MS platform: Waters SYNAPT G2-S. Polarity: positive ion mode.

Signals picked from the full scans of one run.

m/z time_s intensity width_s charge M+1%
110.9847 51 4.3e2 14 - -
237.2412 51 3.6e2 7 - -
292.1835 52 1.1e3 14 - -
231.0800 52 8.9e2 6 - -
294.2608 52 8.3e2 9 - -
363.1923 52 7.7e2 6 - -
291.2541 52 6.3e2 14 - -
185.1319 52 4.9e2 10 - -
284.3545 52 4.7e2 11 - -
331.1560 52 4.7e2 8 - -
355.2533 52 4.5e2 8 - -
281.1290 52 3.2e2 8 - -
300.1897 53 1.3e3 19 - -
161.0455 53 1.2e3 17 - -
331.2184 53 1.1e3 10 - -
214.1286 53 8.1e2 8 - -
469.3477 53 7.8e2 11 - -
277.1999 53 7.1e2 13 - -
323.2479 53 7.0e2 15 - -
309.2272 53 6.8e2 15 - -
302.1682 53 6.3e2 19 - -
309.1561 53 6.3e2 10 - -
193.1470 53 4.9e2 9 - -
232.1562 53 3.6e2 8 - -
261.1498 54 1.2e3 4 - -
261.2035 54 8.6e2 17 - -
497.2775 54 7.8e2 14 - -
457.3077 54 6.1e2 7 - -
253.1851 54 5.7e2 11 - -
301.2379 54 5.6e2 5 - -
287.2581 54 4.9e2 13 - -
333.1971 55 1.6e3 4 - -
308.1832 55 8.6e2 9 - -
338.1308 55 8.1e2 9 - -
219.0336 55 4.7e2 6 - -
353.1607 55 4.6e2 5 - -
313.2403 55 4.2e2 5 - -
207.1523 56 1.1e3 16 - -
226.1698 57 1.0e3 13 - -
323.1560 57 9.8e2 7 - -
207.0485 57 6.0e2 14 - -
141.1028 57 4.0e2 11 - -
379.3142 57 3.6e2 4 - -
348.2131 58 7.8e2 12 - -
267.1867 58 4.8e2 11 - -
140.0803 59 1.6e3 16 - -
360.3514 59 1.5e3 8 - -
253.1626 59 1.4e3 16 - -
226.1721 59 1.2e3 12 - -
293.1598 59 9.1e2 17 - -
266.1658 59 6.4e2 17 - -
367.1760 59 6.0e2 17 - -
173.0928 60 1.4e3 5 - -
439.0938 60 1.3e3 20 - -
150.1247 60 1.3e3 5 - -
189.0346 60 1.3e3 19 - -
143.0248 60 1.0e3 8 - -
307.1180 60 9.8e2 10 - -
308.1785 60 8.7e2 3 - -
221.0530 60 7.6e2 7 - -
166.0970 60 7.4e2 15 - -
467.1385 60 7.1e2 16 - -
471.3132 60 5.8e2 14 - -
278.2389 60 5.1e2 8 - -
223.1488 68 8.8e2 6 - -
633.3858 68 8.6e2 8 - -
110.0804 69 1.4e3 13 - -
531.3176 69 9.2e2 5 - -
149.0360 69 8.8e2 4 - -
219.1495 74 2.5e2 9 - -
265.1266 76 1.5e3 7 - -
223.2244 81 1.2e3 6 - -
337.2677 89 8.1e2 6 - -
301.1057 98 1.2e2 10 - -
179.1221 100 1.6e3 7 - -
445.3463 100 1.6e3 8 - -
321.2332 100 1.5e3 8 - -
223.1482 100 1.5e3 8 - -
197.0946 100 1.4e3 12 - -
333.3015 100 1.3e3 15 - -
335.2834 100 1.3e3 11 - -
263.1825 100 1.2e3 15 - -
381.2811 100 1.2e3 7 - -
336.0893 100 1.2e3 15 - -
429.2719 100 1.1e3 7 - -
182.2064 100 1.1e3 12 - -
455.3534 100 1.0e3 12 - -
323.2501 100 9.9e2 7 - -
215.1436 100 7.7e2 12 - -
576.4307 100 6.8e2 12 - -
221.1343 103 1.5e3 15 - -
302.1031 103 1.5e3 13 - -
194.0401 103 1.5e3 7 - -
307.1174 103 1.5e3 8 - -
308.1791 103 1.4e3 12 - -
178.1480 103 1.4e3 10 - -
227.1079 103 1.4e3 9 - -
201.0706 103 1.4e3 11 - -
307.2499 103 1.4e3 12 - -
236.1933 103 1.4e3 16 - -
249.2040 103 1.3e3 12 - -
319.2509 103 1.3e3 15 - -
261.2048 103 1.3e3 15 - -
321.1936 103 1.2e3 9 - -
291.2176 103 1.2e3 13 - -
164.1404 103 1.2e3 12 - -
253.1255 103 1.2e3 14 - -
323.2815 103 1.0e3 7 - -
402.3875 103 1.0e3 9 - -
272.2797 103 9.8e2 11 - -
110.0802 103 9.3e2 10 - -
185.0933 103 8.7e2 12 - -
149.0361 103 8.5e2 12 - -
205.0493 103 8.2e2 15 - -
195.0799 103 7.9e2 12 - -
293.1604 103 7.6e2 13 - -
184.0390 103 7.1e2 9 - -
330.0797 106 1.1e3 15 - -
337.1747 106 1.0e3 12 - -
312.1000 106 7.0e2 9 - -
339.2787 106 6.4e2 9 - -
334.0842 108 1.4e2 6 - -
193.1385 110 5.9e2 12 - -
365.3120 113 3.6e2 8 - -
334.0843 116 7.0e2 5 - -
189.0339 116 3.8e2 6 - -
209.1714 120 1.4e3 7 - -
209.0975 120 1.3e3 10 - -
221.1703 120 1.2e3 5 - -
280.1822 120 9.5e2 7 - -
294.2640 120 8.8e2 7 - -
249.2028 120 7.8e2 9 - -
305.2730 120 7.7e2 7 - -
309.2287 120 7.5e2 7 - -
365.1636 120 6.9e2 6 - -
267.1781 120 6.8e2 6 - -
469.3550 120 6.0e2 10 - -
283.1889 123 1.0e3 10 - -
140.0799 123 8.3e2 10 - -
261.1510 123 8.0e2 10 - -
211.1134 123 7.1e2 10 - -
259.1537 123 6.4e2 8 - -
321.2630 123 6.0e2 13 - -
259.2230 123 3.8e2 9 - -
363.1898 123 2.9e2 15 - -
278.1648 123 2.8e2 11 - -
317.2331 123 2.4e2 11 - -
363.2079 123 2.3e2 16 - -
335.1506 131 1.3e3 7 - -
179.1223 131 8.2e2 9 - -
349.0711 132 1.6e2 9 - -
249.2023 134 1.6e3 10 - -
365.3065 134 1.5e3 10 - -
239.1444 134 1.4e3 12 - -
289.1645 134 1.4e3 10 - -
295.1743 134 1.3e3 13 - -
281.1972 134 1.3e3 6 - -
259.2250 134 1.3e3 12 - -
330.0813 134 1.1e3 12 - -
309.2284 134 1.1e3 10 - -
272.2807 134 1.0e3 10 - -
193.1003 134 9.6e2 7 - -
291.2152 134 9.3e2 12 - -
301.2379 134 8.2e2 10 - -
453.2461 134 8.1e2 12 - -
206.0322 134 7.7e2 10 - -
215.1413 134 7.5e2 13 - -
247.0937 134 6.9e2 13 - -
263.2181 134 6.7e2 9 - -
309.2651 134 5.2e2 10 - -
287.2593 134 5.0e2 10 - -
336.0902 137 1.5e3 15 - -
194.0394 137 1.5e3 9 - -
223.2239 137 1.5e3 13 - -
271.1890 137 1.4e3 10 - -
305.1806 137 1.4e3 10 - -
253.1249 137 1.4e3 10 - -
307.2489 137 1.4e3 10 - -
149.0361 137 1.4e3 10 - -
338.1871 137 1.3e3 9 - -
265.1976 137 1.3e3 10 - -
249.1310 137 1.3e3 10 - -
263.1246 137 1.2e3 9 - -
201.0719 137 1.2e3 13 - -
332.3592 137 1.2e3 8 - -
281.1918 137 1.2e3 6 - -
128.9967 137 1.1e3 10 - -
319.2498 137 1.1e3 13 - -
293.2008 137 1.1e3 13 - -
249.1567 137 1.1e3 9 - -
307.2849 137 1.1e3 12 - -
269.1222 137 1.1e3 12 - -
195.1163 137 1.0e3 10 - -
393.3280 137 1.0e3 8 - -
233.1707 137 9.9e2 10 - -
189.0332 137 9.8e2 8 - -
239.1836 137 9.6e2 13 - -
185.1309 137 9.3e2 11 - -
121.9682 137 9.2e2 10 - -
429.2755 137 8.9e2 10 - -
164.1415 137 8.7e2 15 - -
289.2367 137 8.4e2 12 - -
279.2536 137 8.3e2 13 - -
152.0540 137 8.3e2 12 - -
231.1913 137 8.2e2 10 - -
182.2053 137 8.1e2 10 - -
467.1397 137 7.9e2 13 - -
203.0700 137 7.6e2 9 - -
156.0243 137 7.0e2 12 - -
297.2652 137 6.7e2 12 - -
157.5887 137 6.6e2 12 - -
319.1756 137 6.2e2 11 - -
305.2346 137 5.7e2 14 - -
412.1839 137 5.5e2 11 - -
284.3534 137 5.5e2 10 - -
149.0720 137 5.4e2 13 - -
261.2045 140 1.5e3 13 - -
121.0494 140 1.4e3 9 - -
223.1493 140 1.1e3 13 - -
323.2471 140 8.9e2 10 - -
277.1983 140 7.2e2 13 - -
235.1915 148 2.6e2 9 - -
301.1036 148 2.2e2 7 - -
309.2353 150 1.6e3 9 - -
271.1893 150 1.4e3 9 - -
323.2830 150 1.4e3 9 - -
301.2378 150 1.2e3 11 - -
321.1576 150 1.2e3 11 - -
280.1188 150 1.1e3 11 - -
128.9962 150 1.1e3 12 - -
194.0401 150 1.0e3 14 - -
302.1691 150 9.2e2 12 - -
233.1697 150 9.1e2 11 - -
207.0493 150 8.9e2 7 - -
167.0834 150 8.8e2 7 - -
193.1472 150 6.1e2 13 - -
262.1690 150 5.3e2 12 - -
363.1837 153 1.6e3 11 - -
321.1934 153 1.5e3 11 - -
292.1833 153 1.5e3 10 - -
293.2328 153 1.5e3 12 - -
365.3009 153 1.5e3 8 - -
249.2024 153 1.4e3 10 - -
241.0197 153 1.3e3 10 - -
215.1427 153 1.3e3 10 - -
317.2704 153 1.3e3 15 - -
239.1813 153 1.3e3 8 - -
227.1075 153 1.2e3 10 - -
277.2007 153 1.2e3 10 - -
317.0752 153 1.2e3 8 - -
353.2933 153 1.2e3 9 - -
263.1826 153 1.2e3 10 - -
195.1154 153 1.2e3 11 - -
203.0696 153 1.2e3 10 - -
249.1293 153 1.1e3 10 - -
253.1902 153 1.1e3 8 - -
297.2641 153 1.1e3 11 - -
289.1638 153 1.1e3 8 - -
337.2973 153 8.9e2 11 - -
238.1683 153 8.7e2 8 - -
185.1306 153 8.4e2 10 - -
152.0543 153 8.0e2 11 - -
231.1915 153 7.7e2 12 - -
149.0354 153 7.3e2 10 - -
266.2309 153 7.3e2 10 - -
110.0800 153 6.7e2 21 - -
283.1751 153 6.5e2 12 - -
150.1255 153 6.4e2 10 - -
307.2086 153 5.9e2 11 - -
179.1193 156 1.2e3 5 - -
301.1994 156 1.1e3 11 - -
265.1994 162 1.6e3 5 - -
317.1983 162 1.6e3 6 - -
253.1622 162 1.4e3 5 - -
233.1705 162 1.3e3 6 - -
273.1694 162 1.2e3 5 - -
215.1421 162 1.2e3 5 - -
164.1421 162 1.1e3 5 - -
179.1215 162 1.1e3 5 - -
203.0699 162 1.0e3 5 - -
128.9968 162 8.8e2 6 - -
185.1308 162 8.7e2 7 - -
197.1320 162 7.6e2 9 - -
169.1005 162 4.8e2 9 - -
332.3584 172 1.5e3 7 - -
227.1078 172 1.5e3 11 - -
182.2052 172 1.4e3 11 - -
293.1590 172 1.4e3 12 - -
173.0933 172 1.3e3 12 - -
203.0690 172 1.3e3 9 - -
295.1536 172 1.2e3 9 - -
348.2134 172 1.1e3 10 - -
379.3124 172 1.0e3 10 - -
445.3497 172 9.9e2 10 - -
291.2541 172 9.1e2 7 - -
197.0943 172 8.5e2 9 - -
177.1064 172 7.5e2 16 - -
195.0813 172 6.2e2 14 - -
336.0879 175 1.5e3 10 - -
225.1284 175 1.5e3 10 - -
295.1730 175 1.4e3 9 - -
128.9968 175 1.4e3 11 - -
309.2417 175 1.3e3 12 - -
143.0483 175 1.3e3 10 - -
467.1394 175 1.2e3 8 - -
251.1109 175 1.2e3 7 - -
309.1573 175 1.2e3 10 - -
179.1218 175 1.1e3 12 - -
149.0357 175 1.0e3 8 - -
178.1492 179 1.6e3 14 - -
365.1745 179 1.2e3 5 - -
263.0030 179 7.6e2 10 - -
331.1786 184 1.0e3 6 - -
189.0337 184 7.7e2 8 - -
207.1171 184 6.7e2 8 - -
197.0965 188 7.6e2 9 - -
241.0867 188 7.6e2 8 - -
323.1449 196 9.5e2 8 - -
315.2184 197 1.5e3 4 - -
223.1496 197 1.4e3 13 - -
179.1214 197 1.3e3 5 - -
227.1054 197 1.3e3 13 - -
317.2700 197 1.2e3 14 - -
293.1607 197 1.1e3 10 - -
272.2798 197 9.8e2 16 - -
149.0354 197 9.7e2 6 - -
271.1888 197 9.7e2 5 - -
150.1251 197 8.3e2 12 - -
206.0318 197 8.1e2 11 - -
481.2983 197 7.9e2 7 - -
194.0403 197 7.2e2 9 - -
238.1327 197 6.4e2 12 - -
193.1474 197 6.3e2 9 - -
437.2651 200 9.7e2 10 - -
189.0344 200 7.9e2 13 - -
453.2474 203 1.6e3 13 - -
333.3047 203 1.6e3 10 - -
275.2208 203 1.5e3 10 - -
265.1270 203 1.5e3 13 - -
471.3121 203 1.5e3 12 - -
247.1874 203 1.4e3 15 - -
259.2247 203 1.4e3 11 - -
249.1305 203 1.4e3 13 - -
128.9967 203 1.3e3 12 - -
357.2896 203 1.2e3 13 - -
277.1997 203 1.1e3 13 - -
195.0796 203 1.1e3 13 - -
173.0928 203 1.1e3 9 - -
236.1914 203 1.1e3 11 - -
295.1543 203 1.0e3 16 - -
236.1533 203 1.0e3 13 - -
439.0953 203 9.5e2 8 - -
121.9678 203 9.4e2 11 - -
245.1717 203 8.9e2 13 - -
336.0849 203 7.6e2 6 - -
225.0617 203 7.3e2 10 - -
194.1351 203 5.1e2 6 - -
305.2693 206 1.6e3 9 - -
393.3307 206 1.5e3 9 - -
221.1355 206 1.3e3 12 - -
332.3575 206 1.3e3 13 - -
253.1616 206 1.3e3 9 - -
247.0939 206 1.2e3 13 - -
349.1683 206 1.2e3 16 - -
279.2175 206 1.1e3 12 - -
239.1820 206 8.2e2 17 - -
199.1105 206 7.7e2 9 - -
352.0659 206 7.6e2 15 - -
266.2321 206 6.8e2 13 - -
302.1689 206 6.7e2 13 - -
110.0806 206 6.6e2 11 - -
100.9991 206 6.1e2 8 - -
223.2227 213 1.1e3 9 - -
233.0976 217 1.4e3 8 - -
239.1442 217 1.4e3 7 - -
253.1243 217 1.2e3 10 - -
309.2414 217 1.1e3 12 - -
317.0754 217 9.3e2 11 - -
429.2762 217 8.7e2 9 - -
353.2929 217 8.0e2 11 - -
334.1963 217 7.9e2 8 - -
323.2472 217 3.7e2 6 - -
414.3042 220 1.3e3 11 - -
239.1805 220 1.2e3 12 - -
505.3571 220 1.1e3 9 - -
291.2176 220 1.0e3 14 - -
112.9047 220 9.1e2 5 - -
303.1837 220 8.9e2 10 - -
123.9650 224 5.7e2 3 - -
261.2043 225 1.5e3 7 - -
215.1426 225 1.4e3 7 - -
209.1320 225 1.3e3 8 - -
143.0487 225 1.2e3 7 - -
310.2389 225 1.1e3 11 - -
195.1150 225 9.2e2 14 - -
221.1706 233 1.1e3 8 - -
293.1601 233 8.8e2 11 - -
261.1303 233 7.8e2 12 - -
179.1207 233 6.9e2 8 - -
221.1344 234 1.5e3 5 - -
